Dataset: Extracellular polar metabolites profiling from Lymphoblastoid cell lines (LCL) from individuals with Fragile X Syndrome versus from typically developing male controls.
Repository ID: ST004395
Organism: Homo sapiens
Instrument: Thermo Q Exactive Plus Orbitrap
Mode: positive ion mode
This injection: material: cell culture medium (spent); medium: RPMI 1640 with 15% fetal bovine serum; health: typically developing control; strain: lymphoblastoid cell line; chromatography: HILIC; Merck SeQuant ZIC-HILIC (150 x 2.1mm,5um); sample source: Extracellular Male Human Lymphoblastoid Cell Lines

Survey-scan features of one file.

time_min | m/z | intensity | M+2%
10.14 | 195.113 | 4.5e4 | -
10.16 | 277.139 | 2.3e5 | -
10.16 | 217.129 | 1.1e5 | -
10.16 | 300.891 | 7.1e4 | -
10.16 | 208.118 | 6.2e4 | -
10.16 | 259.129 | 5.5e4 | -
10.16 | 977.918 | 5.5e4 | -
10.16 | 331.147 | 5.4e4 | -
10.16 | 252.144 | 5.4e4 | -
10.16 | 437.090 | 5.2e4 | -
10.16 | 215.102 | 4.1e4 | -
10.19 | 124.041 | 2.3e5 | -
10.19 | 317.131 | 2.3e5 | -
10.19 | 146.980 | 1.2e5 | -
10.19 | 173.140 | 1.2e5 | -
10.19 | 83.050 | 6.5e4 | -
10.19 | 71.050 | 5.4e4 | -
10.19 | 175.108 | 5.2e4 | -
10.19 | 119.090 | 4.6e4 | -
10.21 | 309.165 | 4.7e5 | -
10.21 | 266.109 | 6.2e4 | -
10.21 | 198.017 | 5.9e4 | -
10.21 | 93.045 | 5.8e4 | -
10.21 | 106.050 | 4.3e4 | -
10.21 | 183.149 | 4.0e4 | -
10.21 | 265.126 | 4.0e4 | -
10.21 | 206.139 | 3.4e4 | -
10.24 | 291.155 | 1.2e5 | -
10.24 | 156.149 | 5.9e4 | -
10.24 | 126.091 | 5.3e4 | -
10.24 | 183.974 | 5.2e4 | -
10.24 | 285.200 | 4.6e4 | -
10.24 | 165.070 | 4.3e4 | -
10.26 | 84.081 | 3.8e5 | -
10.26 | 130.097 | 1.2e5 | -
10.26 | 179.118 | 1.2e5 | -
10.26 | 178.086 | 6.0e4 | -
10.28 | 142.948 | 4.6e5 | -
10.28 | 111.044 | 9.3e4 | -
10.28 | 182.081 | 4.5e4 | -
10.31 | 339.264 | 9.7e4 | -
10.31 | 145.051 | 9.1e4 | -
10.31 | 303.920 | 8.0e4 | -
10.33 | 89.079 | 3.1e5 | -
10.33 | 277.103 | 1.2e5 | -
10.33 | 382.865 | 8.7e4 | -
10.33 | 146.043 | 5.9e4 | -
10.33 | 233.124 | 5.6e4 | -
10.33 | 425.993 | 5.3e4 | -
10.33 | 223.107 | 5.2e4 | -
10.33 | 83.086 | 4.5e4 | -
10.33 | 212.212 | 3.9e4 | -
10.33 | 163.123 | 3.9e4 | -
10.36 | 442.146 | 3.4e5 | -
10.36 | 370.073 | 1.1e5 | -
10.36 | 428.275 | 1.0e5 | -
10.36 | 170.117 | 6.3e4 | -
10.36 | 709.512 | 3.7e4 | -
10.36 | 99.100 | 3.6e4 | -
10.36 | 123.092 | 3.2e4 | -
10.38 | 124.041 | 2.4e5 | -
10.38 | 295.093 | 1.7e5 | -
10.38 | 153.066 | 3.4e4 | -
10.41 | 201.984 | 1.5e5 | -
10.41 | 281.938 | 1.0e5 | -
10.41 | 487.204 | 7.5e4 | -
10.41 | 464.128 | 6.8e4 | -
10.41 | 685.202 | 5.2e4 | -
10.41 | 171.076 | 3.1e4 | -
10.43 | 130.086 | 2.2e5 | -
10.43 | 129.139 | 1.0e5 | -
10.43 | 167.118 | 3.9e4 | -
10.45 | 140.082 | 1.2e5 | -
10.45 | 108.081 | 4.8e4 | -
10.45 | 169.097 | 3.7e4 | -
10.48 | 106.086 | 5.6e4 | -
10.48 | 278.880 | 2.7e4 | -
10.50 | 90.055 | 4.8e4 | -
10.50 | 165.102 | 4.1e4 | -
10.50 | 284.889 | 3.5e4 | -
10.50 | 154.097 | 3.4e4 | -
10.50 | 188.107 | 2.8e4 | -
10.53 | 220.925 | 6.0e4 | -
10.53 | 89.108 | 4.1e4 | -
10.53 | 174.112 | 3.7e4 | -
10.53 | 150.112 | 3.3e4 | -
10.53 | 200.201 | 3.2e4 | -
10.55 | 304.161 | 3.0e5 | -
10.55 | 164.930 | 2.0e5 | -
10.55 | 186.196 | 5.4e4 | -
10.55 | 192.050 | 5.2e4 | -
10.55 | 221.149 | 4.5e4 | -
10.55 | 260.997 | 4.0e4 | -
10.55 | 160.153 | 3.4e4 | -
10.55 | 178.058 | 3.1e4 | -
10.58 | 130.123 | 1.5e5 | -
10.58 | 174.149 | 4.0e4 | -
10.58 | 181.031 | 3.5e4 | -
10.58 | 324.216 | 3.4e4 | -
10.58 | 139.018 | 3.4e4 | -
10.58 | 168.102 | 2.9e4 | -
10.58 | 136.112 | 2.8e4 | -
10.60 | 134.118 | 1.0e5 | -
10.60 | 172.108 | 7.9e4 | -
10.60 | 203.160 | 7.3e4 | -
10.60 | 114.128 | 5.4e4 | -
10.60 | 103.087 | 5.3e4 | -
10.60 | 276.155 | 5.3e4 | -
10.60 | 133.079 | 4.8e4 | -
10.60 | 119.090 | 4.5e4 | -
10.60 | 192.138 | 4.2e4 | -
10.60 | 157.994 | 3.7e4 | -
10.60 | 160.097 | 3.6e4 | -
10.60 | 164.120 | 3.5e4 | -
10.60 | 236.149 | 2.6e4 | -
10.62 | 76.076 | 2.9e5 | -
10.62 | 124.041 | 2.5e5 | -
10.62 | 204.147 | 1.3e5 | -
10.62 | 234.077 | 8.8e4 | -
10.62 | 223.954 | 7.8e4 | -
10.62 | 137.070 | 4.1e4 | -
10.62 | 242.642 | 3.8e4 | -
10.62 | 222.920 | 3.8e4 | -
10.62 | 183.149 | 3.5e4 | -
10.62 | 146.117 | 3.2e4 | -
10.62 | 198.124 | 3.1e4 | -
10.62 | 164.107 | 2.8e4 | -
10.65 | 201.972 | 1.3e5 | -
10.65 | 247.140 | 5.5e4 | -
10.65 | 403.425 | 4.9e4 | -
10.65 | 133.085 | 4.8e4 | -
10.65 | 197.128 | 4.2e4 | -
10.65 | 152.082 | 3.5e4 | -
10.65 | 134.071 | 2.5e4 | -
10.67 | 128.954 | 1.4e5 | -
10.67 | 122.006 | 6.5e4 | -
10.67 | 160.984 | 4.1e4 | -
10.67 | 262.139 | 3.2e4 | -
10.67 | 209.033 | 3.1e4 | -
10.67 | 117.066 | 3.1e4 | -
10.70 | 164.920 | 1.5e5 | -
10.70 | 152.107 | 2.9e4 | -
10.72 | 74.095 | 8.2e4 | -
10.72 | 224.979 | 7.2e4 | -
10.72 | 300.974 | 6.2e4 | -
10.72 | 212.084 | 4.9e4 | -
10.72 | 196.064 | 4.7e4 | -
10.72 | 150.091 | 4.1e4 | -
10.72 | 188.129 | 3.2e4 | -
10.72 | 110.097 | 2.9e4 | -
10.72 | 141.113 | 2.8e4 | -
10.72 | 210.196 | 2.7e4 | -
10.75 | 142.938 | 2.0e5 | -
10.75 | 107.061 | 3.8e4 | -
10.75 | 388.180 | 3.6e4 | -
10.75 | 183.965 | 3.6e4 | -
10.77 | 267.173 | 2.1e5 | -
10.77 | 158.129 | 1.7e5 | -
10.77 | 285.963 | 1.3e5 | -
10.77 | 262.887 | 1.2e5 | -
10.77 | 379.896 | 4.7e4 | -
10.77 | 138.066 | 4.2e4 | -
10.77 | 211.108 | 3.3e4 | -
10.77 | 181.097 | 2.8e4 | -
10.77 | 196.126 | 2.7e4 | -
10.79 | 140.118 | 3.0e5 | -
10.79 | 166.014 | 2.7e5 | -
10.79 | 309.039 | 2.1e5 | -
10.79 | 168.069 | 1.5e5 | -
10.79 | 255.097 | 6.7e4 | -
10.79 | 210.079 | 4.3e4 | -
10.79 | 202.107 | 4.0e4 | -
10.79 | 120.102 | 3.9e4 | -
10.79 | 215.094 | 3.8e4 | -
10.79 | 481.894 | 3.6e4 | -
10.79 | 285.200 | 3.6e4 | -
10.79 | 142.142 | 3.4e4 | -
10.79 | 179.126 | 2.8e4 | -
10.79 | 147.065 | 2.4e4 | -
10.79 | 108.045 | 2.4e4 | -
10.82 | 213.094 | 4.1e4 | -
10.82 | 595.089 | 3.8e4 | -
10.82 | 309.111 | 3.5e4 | -
10.82 | 198.112 | 3.1e4 | -
10.84 | 202.997 | 2.2e5 | -
10.84 | 236.947 | 5.9e4 | -
10.84 | 503.867 | 5.0e4 | -
10.84 | 257.153 | 4.5e4 | -
10.84 | 241.179 | 4.1e4 | -
10.84 | 140.037 | 3.2e4 | -
10.84 | 160.152 | 2.9e4 | -
10.84 | 148.080 | 2.5e4 | -
10.84 | 126.074 | 2.3e4 | -
10.84 | 188.005 | 2.1e4 | -
10.87 | 205.154 | 3.4e5 | -
10.87 | 244.023 | 1.3e5 | -
10.87 | 237.945 | 3.7e4 | -
10.87 | 153.066 | 3.4e4 | -
10.87 | 166.097 | 3.3e4 | -
10.87 | 154.123 | 3.2e4 | -
10.87 | 238.943 | 2.9e4 | -
10.89 | 526.943 | 7.6e4 | -
10.89 | 221.008 | 3.4e4 | -
10.89 | 136.062 | 3.3e4 | -
10.89 | 350.931 | 3.2e4 | -
10.89 | 396.913 | 3.0e4 | -
10.89 | 480.791 | 2.9e4 | -
10.89 | 113.103 | 2.6e4 | -
10.92 | 277.974 | 5.4e4 | -
10.92 | 475.140 | 4.4e4 | -
10.92 | 204.994 | 4.1e4 | -
10.92 | 246.021 | 3.6e4 | -
10.92 | 87.044 | 3.3e4 | -
10.94 | 332.115 | 1.8e5 | -
10.94 | 91.123 | 8.8e4 | -
10.94 | 184.064 | 5.6e4 | -
10.94 | 191.086 | 3.2e4 | -
10.94 | 286.237 | 3.1e4 | -
10.94 | 304.995 | 3.0e4 | -
10.94 | 465.925 | 2.9e4 | -
10.94 | 200.128 | 2.7e4 | -
10.96 | 572.014 | 4.6e4 | -
10.96 | 88.079 | 4.2e4 | -
10.96 | 401.868 | 4.1e4 | -
10.96 | 406.993 | 3.9e4 | -
10.96 | 374.941 | 3.1e4 | -
10.99 | 452.064 | 1.1e5 | -
10.99 | 428.988 | 9.7e4 | -
10.99 | 276.964 | 5.6e4 | -
10.99 | 424.944 | 3.6e4 | -
10.99 | 309.165 | 2.9e4 | -
10.99 | 134.045 | 2.4e4 | -
11.01 | 405.912 | 5.4e4 | -
11.01 | 548.937 | 4.1e4 | -
11.01 | 105.034 | 3.2e4 | -
11.01 | 324.216 | 3.2e4 | -
11.04 | 133.101 | 2.2e4 | -
11.06 | 309.127 | 1.4e5 | -
11.06 | 162.112 | 1.1e5 | -
11.06 | 531.350 | 9.4e4 | -
11.06 | 171.076 | 8.9e4 | -
11.06 | 485.289 | 7.9e4 | -
11.06 | 224.979 | 7.8e4 | -
11.06 | 709.513 | 5.7e4 | -
11.06 | 170.081 | 5.4e4 | -
11.06 | 272.258 | 5.2e4 | -
11.06 | 165.051 | 4.9e4 | -
11.06 | 502.315 | 4.3e4 | -
11.06 | 332.331 | 4.0e4 | -
11.06 | 212.212 | 3.6e4 | -
11.06 | 234.185 | 3.5e4 | -
11.06 | 186.112 | 3.0e4 | -
11.06 | 100.025 | 3.0e4 | -
11.06 | 210.196 | 2.8e4 | -
11.06 | 215.157 | 2.8e4 | -
11.06 | 474.312 | 2.7e4 | -
11.06 | 117.066 | 2.5e4 | -
11.06 | 343.295 | 2.3e4 | -
11.06 | 170.154 | 2.3e4 | -
11.06 | 167.107 | 2.0e4 | -
11.09 | 124.041 | 2.6e5 | -
11.09 | 74.099 | 9.0e4 | -
11.09 | 297.056 | 5.5e4 | -
11.09 | 111.075 | 2.1e4 | -
11.09 | 134.060 | 1.9e4 | -
11.11 | 147.113 | 9.7e4 | -
11.11 | 331.007 | 7.5e4 | -
11.11 | 291.975 | 5.4e4 | -
11.11 | 333.002 | 3.8e4 | -
11.13 | 256.030 | 7.2e4 | -
11.13 | 238.952 | 3.4e4 | -
11.13 | 204.007 | 3.3e4 | -
11.13 | 300.891 | 2.8e4 | -
11.13 | 112.040 | 2.7e4 | -
11.13 | 168.102 | 2.7e4 | -
11.13 | 122.060 | 2.5e4 | -
11.13 | 311.962 | 2.4e4 | -
11.16 | 90.092 | 4.3e5 | -
11.16 | 289.980 | 1.2e5 | -
11.16 | 122.006 | 7.9e4 | -
11.16 | 236.998 | 6.6e4 | -
11.16 | 303.920 | 5.1e4 | -
11.16 | 300.983 | 4.6e4 | -
11.16 | 290.978 | 3.5e4 | -
11.16 | 136.062 | 3.3e4 | -
11.16 | 158.081 | 2.8e4 | -
11.16 | 259.956 | 2.8e4 | -
11.16 | 203.970 | 2.6e4 | -
11.16 | 183.974 | 2.3e4 | -
11.18 | 128.954 | 2.2e5 | -
11.18 | 236.957 | 8.0e4 | -
11.18 | 164.128 | 7.6e4 | -
11.18 | 205.004 | 4.5e4 | -
11.18 | 281.938 | 4.4e4 | -
11.18 | 186.912 | 2.8e4 | -
11.18 | 164.120 | 2.4e4 | -
11.18 | 322.965 | 2.0e4 | -
11.18 | 74.103 | 2.0e4 | -
11.18 | 157.170 | 1.9e4 | -
11.21 | 203.006 | 2.9e5 | -
11.21 | 164.930 | 1.8e5 | -
11.21 | 201.972 | 1.2e5 | -
11.21 | 223.954 | 8.8e4 | -
11.21 | 262.907 | 8.0e4 | -
11.21 | 237.954 | 5.6e4 | -
11.21 | 186.944 | 4.1e4 | -
11.21 | 108.081 | 3.2e4 | -
11.21 | 214.981 | 2.8e4 | -
11.21 | 84.056 | 2.4e4 | -
11.21 | 183.028 | 2.1e4 | -
11.23 | 142.948 | 2.7e5 | -
11.23 | 138.055 | 1.7e5 | -
11.23 | 222.920 | 6.1e4 | -
11.23 | 130.032 | 4.0e4 | -
11.23 | 120.972 | 4.0e4 | -
11.23 | 260.997 | 3.7e4 | -
11.23 | 379.915 | 3.5e4 | -
11.23 | 142.052 | 2.4e4 | -
11.23 | 188.129 | 2.4e4 | -
11.23 | 211.108 | 2.1e4 | -
11.26 | 242.999 | 3.3e4 | -
11.26 | 760.218 | 3.2e4 | -
11.26 | 152.107 | 2.3e4 | -
11.28 | 143.048 | 3.6e4 | -
11.28 | 298.187 | 3.1e4 | -
11.30 | 124.041 | 2.7e5 | -
11.30 | 373.002 | 3.5e4 | -
11.30 | 155.047 | 2.7e4 | -
11.33 | 315.152 | 3.7e4 | -
11.33 | 297.007 | 3.3e4 | -
11.33 | 610.182 | 3.3e4 | -
11.33 | 286.993 | 3.3e4 | -
11.33 | 189.150 | 3.1e4 | -
11.33 | 106.065 | 2.2e4 | -
11.35 | 116.090 | 2.6e5 | -
11.35 | 235.051 | 5.8e4 | -
11.35 | 308.975 | 3.8e4 | -
11.35 | 212.100 | 2.7e4 | -
11.35 | 169.097 | 2.6e4 | -
11.35 | 79.022 | 2.6e4 | -
11.38 | 275.025 | 9.3e4 | -
11.38 | 233.149 | 6.0e4 | -
11.38 | 309.973 | 2.5e4 | -
11.38 | 137.025 | 2.5e4 | -
11.40 | 133.091 | 1.2e5 | -
11.40 | 107.071 | 3.9e4 | -
11.40 | 197.094 | 3.7e4 | -
11.43 | 265.187 | 1.7e5 | -
11.43 | 115.082 | 6.2e4 | -
11.43 | 365.105 | 3.9e4 | -
11.43 | 190.156 | 3.4e4 | -
11.43 | 373.014 | 3.4e4 | -
11.43 | 178.058 | 3.1e4 | -
11.43 | 205.086 | 3.1e4 | -
11.43 | 186.124 | 2.3e4 | -
11.45 | 407.115 | 2.0e5 | -
11.45 | 163.108 | 1.0e5 | -
11.45 | 441.228 | 8.7e4 | -
11.45 | 188.049 | 6.1e4 | -
11.45 | 354.205 | 5.3e4 | -
11.45 | 505.092 | 4.8e4 | -
11.45 | 287.168 | 4.7e4 | -
11.45 | 256.081 | 4.6e4 | -
11.45 | 289.153 | 4.1e4 | -
11.45 | 182.081 | 4.0e4 | -
11.45 | 195.138 | 3.6e4 | -
11.45 | 231.041 | 3.2e4 | -
11.45 | 213.148 | 3.1e4 | -
11.45 | 416.978 | 2.6e4 | -
11.45 | 190.050 | 2.3e4 | -
11.47 | 116.066 | 2.3e5 | -
11.47 | 275.037 | 1.2e5 | -
11.47 | 344.184 | 1.0e5 | -
11.47 | 221.149 | 8.9e4 | -
11.47 | 429.097 | 8.1e4 | -
11.47 | 171.053 | 7.3e4 | -
11.47 | 345.083 | 6.4e4 | -
11.47 | 145.027 | 4.0e4 | -
11.47 | 344.086 | 3.7e4 | -
11.47 | 169.017 | 3.5e4 | -
11.47 | 159.076 | 3.3e4 | -
11.47 | 147.065 | 3.2e4 | -
11.47 | 168.123 | 3.1e4 | -
11.47 | 193.035 | 2.5e4 | -
11.47 | 150.128 | 1.9e4 | -
11.50 | 196.093 | 2.7e5 | -
11.50 | 321.106 | 2.2e5 | -
11.50 | 385.133 | 2.0e5 | -
11.50 | 117.068 | 1.5e5 | -
11.50 | 343.088 | 1.1e5 | -
11.50 | 297.019 | 9.6e4 | -
11.50 | 310.139 | 5.5e4 | -
11.50 | 441.065 | 4.5e4 | -
11.50 | 454.155 | 4.0e4 | -
11.50 | 71.063 | 3.6e4 | -
11.50 | 122.060 | 3.3e4 | -
11.50 | 136.112 | 3.1e4 | -
11.50 | 221.074 | 2.3e4 | -
11.50 | 198.112 | 2.3e4 | -
11.52 | 287.156 | 3.1e5 | -
